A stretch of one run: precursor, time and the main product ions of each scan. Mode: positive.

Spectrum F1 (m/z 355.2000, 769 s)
+++ (> 33 %) at m/z 119.0849, 319.2220, 285.0079, 249.1441.
++ (8–33 %) at m/z 221.1494, 355.1980.
+ (≤ 8 %) at m/z 285.1228, 291.2288, 215.0429, 266.9968, 268.9780, 169.0030, 238.0680, 342.4027, 303.7187, 299.2820.

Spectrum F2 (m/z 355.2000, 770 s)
+++ (> 33 %) at m/z 319.1756.
++ (8–33 %) at m/z 119.0452, 266.9823, 285.0568, 337.1916.
+ (≤ 8 %) at m/z 319.8259, 299.1236, 249.1124, 327.1743, 151.0327, 339.0207, 313.1346, 325.0302, 309.1899, 103.0707.

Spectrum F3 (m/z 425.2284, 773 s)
+++ (> 33 %) at m/z 119.0524.
++ (8–33 %) at m/z 291.1287, 215.0739, 275.1297, 133.0343, 161.1007.
+ (≤ 8 %) at m/z 187.0681, 141.0219, 233.0797, 151.0463, 171.0829, 91.0565, 383.1620, 407.2162, 277.0745, 365.1409, 203.0614, 249.0716, 197.0590, 408.3152, 159.0849, 117.0543.

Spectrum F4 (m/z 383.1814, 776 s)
+++ (> 33 %) at m/z 119.0414.
++ (8–33 %) at m/z 365.2076, 347.1837, 233.1108, 215.0702, 133.0128, 203.0650, 157.0646, 173.0697.
+ (≤ 8 %) at m/z 327.1322, 187.0849, 313.1153, 249.1009, 355.2101, 337.2412, 364.2394, 248.1194, 247.0909, 353.2096, 335.1785, 159.0951, 339.2108.

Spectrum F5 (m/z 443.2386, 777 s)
+++ (> 33 %) at m/z 119.0311, 233.0890, 425.2289.
++ (8–33 %) at m/z 147.0416, 114.9944, 387.0458, 157.0248, 369.1986, 443.2401, 383.1825, 215.0668, 133.0148, 173.0841, 397.2249, 307.0918, 426.2161.
+ (≤ 8 %) at m/z 291.1685, 235.0500, 289.1121, 407.2498, 247.0627, 415.2152.

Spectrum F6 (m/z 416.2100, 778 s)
+++ (> 33 %) at m/z 119.0756, 120.0831.
++ (8–33 %) at m/z 296.1273, 295.1258, 127.0258.
+ (≤ 8 %) at m/z 278.1134, 133.0422, 277.0885, 91.0716, 280.1495, 398.2438, 134.0304, 248.1080, 128.0298, 279.1360, 247.0958, 151.0665, 117.0497, 399.3200, 92.0695, 145.0545, 260.0920.

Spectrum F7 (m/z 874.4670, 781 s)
+++ (> 33 %) at m/z 689.5945, 856.5305, 857.5309, 839.4336.
++ (8–33 %) at m/z 783.5095, 773.5803, 787.6023, 838.5421, 863.9383, 828.4752, 793.5780, 759.9667, 824.3201, 705.1871, 826.8120, 675.6518, 818.3871, 755.4514, 697.8182, 707.4404.
+ (≤ 8 %) at m/z 614.6370, 687.5416.

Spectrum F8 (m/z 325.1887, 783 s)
+++ (> 33 %) at m/z 135.0795, 325.1933.
++ (8–33 %) at m/z 269.1285, 173.0948.
+ (≤ 8 %) at m/z 147.0793, 244.2622, 191.1054, 107.0484, 307.1662, 145.1001, 213.0659, 161.0948, 145.0638, 133.0640, 302.0875, 307.2034.

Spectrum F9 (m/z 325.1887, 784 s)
+++ (> 33 %) at m/z 135.0239, 269.0975, 307.1736.
++ (8–33 %) at m/z 173.0512.
+ (≤ 8 %) at m/z 293.1268, 281.1425, 283.1254, 191.0524, 265.1419, 279.1340, 297.1528, 306.3338, 289.1285, 223.1561, 107.0299, 255.1645, 251.1938, 308.2131, 268.1967, 267.2109, 237.1432, 213.0508.

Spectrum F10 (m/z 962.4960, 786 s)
+++ (> 33 %) at m/z 777.4022, 493.2391.
++ (8–33 %) at m/z 945.4779.
+ (≤ 8 %) at m/z 208.9991, 944.3973, 737.5103, 927.5447, 778.3119, 609.3830, 909.4955.

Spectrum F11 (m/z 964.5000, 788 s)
+++ (> 33 %) at m/z 779.4774, 947.4948, 494.3091, 778.5014, 495.3237, 493.2833.
++ (8–33 %) at m/z 946.4794, 777.6232, 929.4749.
+ (≤ 8 %) at m/z 844.3481, 738.7861, 904.5728, 828.6584, 948.1221, 823.4277, 208.9500, 329.1635, 680.2511, 898.5272, 906.5099, 739.4969, 713.2017.

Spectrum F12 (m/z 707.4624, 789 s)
+++ (> 33 %) at m/z 690.4504, 647.4354.
++ (8–33 %) at m/z 184.0001.
+ (≤ 8 %) at m/z 689.4042, 184.9725, 648.2852, 691.4913, 677.3609, 672.4736.

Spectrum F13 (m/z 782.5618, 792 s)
+++ (> 33 %) at m/z 723.5149, 184.0048.
++ (8–33 %) at m/z 599.5135, 765.5004, 724.5408.
+ (≤ 8 %) at m/z 764.4772, 747.5043, 496.3887, 628.6678, 304.2260, 691.3753, 597.4734, 641.6879, 639.4110, 526.3517, 184.8200, 719.3774, 746.7589, 729.7173, 677.1267, 755.4932, 627.6232.

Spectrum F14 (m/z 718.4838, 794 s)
+++ (> 33 %) at m/z 184.0192, 577.5525, 701.4521.
++ (8–33 %) at m/z 709.8737, 700.3968, 674.1712, 683.2657.
+ (≤ 8 %) at m/z 710.5564, 692.5189, 418.3324, 610.0485, 658.4728, 185.0553, 688.3491, 618.5309, 673.2327, 533.5198, 509.6893, 601.3472, 561.4561, 672.1848, 662.3418.

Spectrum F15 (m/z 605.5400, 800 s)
+++ (> 33 %) at m/z 605.5347.
++ (8–33 %) at m/z 265.2006, 267.2110, 304.2339.
+ (≤ 8 %) at m/z 587.3925, 531.5133, 321.2463, 588.3284, 247.1603, 494.2810, 341.2872, 575.2795, 135.0237, 302.2070, 249.2168, 352.1796, 549.3964, 266.1589, 151.1242, 570.2962, 515.1420, 149.0777.

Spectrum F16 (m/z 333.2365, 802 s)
+++ (> 33 %) at m/z 315.1651, 233.1047, 263.1210.
++ (8–33 %) at m/z 303.1658, 277.0985, 287.2318, 314.2708, 305.1770, 127.0310.
+ (≤ 8 %) at m/z 291.1095, 316.1192, 297.2284, 251.1585, 273.1532, 259.1410, 221.1178, 249.1385, 151.0473, 289.2049, 238.9991, 270.3030, 235.2274.

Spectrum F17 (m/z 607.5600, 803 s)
+++ (> 33 %) at m/z 590.3924, 353.1822, 352.1956, 589.3327.
++ (8–33 %) at m/z 572.3851, 551.3008, 577.4677, 579.3773, 561.2913, 266.1981.
+ (≤ 8 %) at m/z 265.2383, 547.3197, 591.3986, 499.1378, 267.1624, 533.4835, 395.2332, 571.3281, 365.2271, 305.2982, 564.3024, 495.2858.

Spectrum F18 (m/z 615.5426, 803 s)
+++ (> 33 %) at m/z 615.5436.
++ (8–33 %) at m/z 330.2784.
+ (≤ 8 %) at m/z 286.2717, 329.2816, 256.2616, 479.2366, 304.2818, 433.3406, 356.2939, 296.2733, 312.2677, 158.9624, 233.1515, 567.5245.

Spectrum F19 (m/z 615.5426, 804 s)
+++ (> 33 %) at m/z 479.2523, 598.3011, 312.2398, 597.2238.
++ (8–33 %) at m/z 433.3624, 585.2950, 480.2359, 330.2709, 286.2284, 304.2628, 448.2809, 599.3477, 580.3188, 356.2820, 555.3972, 256.2471, 313.2816.
+ (≤ 8 %) at m/z 569.1190, 559.3108.

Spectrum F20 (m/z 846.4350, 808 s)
+++ (> 33 %) at m/z 661.6677.
++ (8–33 %) at m/z 829.4995, 660.9453, 811.4507, 828.5444.
+ (≤ 8 %) at m/z 531.3964, 745.4318, 564.3000, 605.6443, 813.8737, 827.7108, 748.6181, 587.3165, 659.6684, 415.2416, 432.1351, 184.0164, 793.4961, 799.8240, 755.4297, 647.5027, 759.5081.

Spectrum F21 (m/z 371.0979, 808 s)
+++ (> 33 %) at m/z 285.0073.
++ (8–33 %) at m/z 271.1224, 91.0567, 333.2367, 299.0592, 268.9768.
+ (≤ 8 %) at m/z 191.1056, 233.1493, 266.9964, 297.1457, 281.0495, 334.2401, 353.2095, 315.1566, 270.1286, 325.2133, 149.0432, 149.0948, 147.1159, 263.1592, 355.0663, 269.1280.

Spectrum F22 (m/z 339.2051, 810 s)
+++ (> 33 %) at m/z 283.1117.
++ (8–33 %) at m/z 295.1500, 239.0767, 321.1895, 277.1410.
+ (≤ 8 %) at m/z 303.1802, 279.1212, 269.1006, 253.1295, 283.9379, 265.2072, 320.2600, 293.1672, 297.1035, 227.0369, 221.0778.

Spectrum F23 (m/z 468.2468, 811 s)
+++ (> 33 %) at m/z 450.2604, 184.0064.
++ (8–33 %) at m/z 451.1977.
+ (≤ 8 %) at m/z 379.3152, 184.7823, 459.9232, 412.1843.

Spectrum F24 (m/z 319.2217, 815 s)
+++ (> 33 %) at m/z 249.1205.
++ (8–33 %) at m/z 221.1175, 301.1851, 291.1810.
+ (≤ 8 %) at m/z 263.0901, 273.1495, 237.1519, 225.1198, 283.1943, 151.0490, 207.0566, 235.1916, 277.1485.

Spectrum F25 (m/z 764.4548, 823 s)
+++ (> 33 %) at m/z 729.3688, 271.0270.
++ (8–33 %) at m/z 747.4911, 156.9492, 704.4904, 385.0134, 623.5179.
+ (≤ 8 %) at m/z 579.6167, 499.2279, 687.3929, 229.0593, 183.9936, 746.5222, 613.3029, 403.1608, 498.6044, 517.3651, 289.1035, 605.6650, 457.2919, 730.4022, 615.4342.

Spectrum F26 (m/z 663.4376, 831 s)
+++ (> 33 %) at m/z 646.3961, 603.3829.
++ (8–33 %) at m/z 607.3525.
+ (≤ 8 %) at m/z 633.2735, 645.4921, 551.3185, 647.2700, 602.4543, 654.7155, 604.1768.

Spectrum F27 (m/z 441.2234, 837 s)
+++ (> 33 %) at m/z 119.0398, 321.1298.
++ (8–33 %) at m/z 423.2666, 243.0626, 367.1624, 145.0547, 424.2744.
+ (≤ 8 %) at m/z 132.9901, 397.1986, 381.2248, 385.1984, 395.2234, 171.0145, 405.3320, 315.1871, 403.2509, 305.1544, 422.4084, 259.1272, 117.0653, 371.2555, 413.3074.

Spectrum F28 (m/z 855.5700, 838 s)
+++ (> 33 %) at m/z 795.5615, 838.5584, 837.5980.
++ (8–33 %) at m/z 794.6310.
+ (≤ 8 %) at m/z 793.6589, 796.3218, 839.2654, 291.1771, 335.2008, 353.1808, 309.1540.

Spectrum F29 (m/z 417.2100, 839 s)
+++ (> 33 %) at m/z 119.0846, 120.0878, 270.2767.
++ (8–33 %) at m/z 173.0794, 121.0912, 347.2522, 157.0842, 271.2805.
+ (≤ 8 %) at m/z 361.1553, 346.9723, 298.3073, 265.1751, 181.0334, 244.2618, 199.0416, 305.0888, 288.2870, 381.2135, 343.2247, 174.0826, 233.1514, 247.1324.

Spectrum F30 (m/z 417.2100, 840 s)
+++ (> 33 %) at m/z 119.0320, 120.0299.
++ (8–33 %) at m/z 297.0827, 296.0851, 121.0189, 399.2308, 279.0723.
+ (≤ 8 %) at m/z 126.9824, 361.1470, 278.0510, 295.1058, 132.9898, 270.2516, 127.9912, 281.0911, 371.1763, 91.0539, 347.2051, 132.0579, 133.9985, 398.4514, 401.0230.

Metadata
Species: Homo sapiens
MS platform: LTQ Orbitrap Velos
Preparation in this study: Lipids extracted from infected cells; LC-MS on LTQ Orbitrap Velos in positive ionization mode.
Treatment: icSARS-CoV delta ORF6 mutant infection
Time: 36 h post-infection
Method: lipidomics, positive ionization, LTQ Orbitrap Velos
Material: cells
Dose: MOI 5
Strain: 2B4
Study: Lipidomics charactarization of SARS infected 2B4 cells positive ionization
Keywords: proteomics
MassIVE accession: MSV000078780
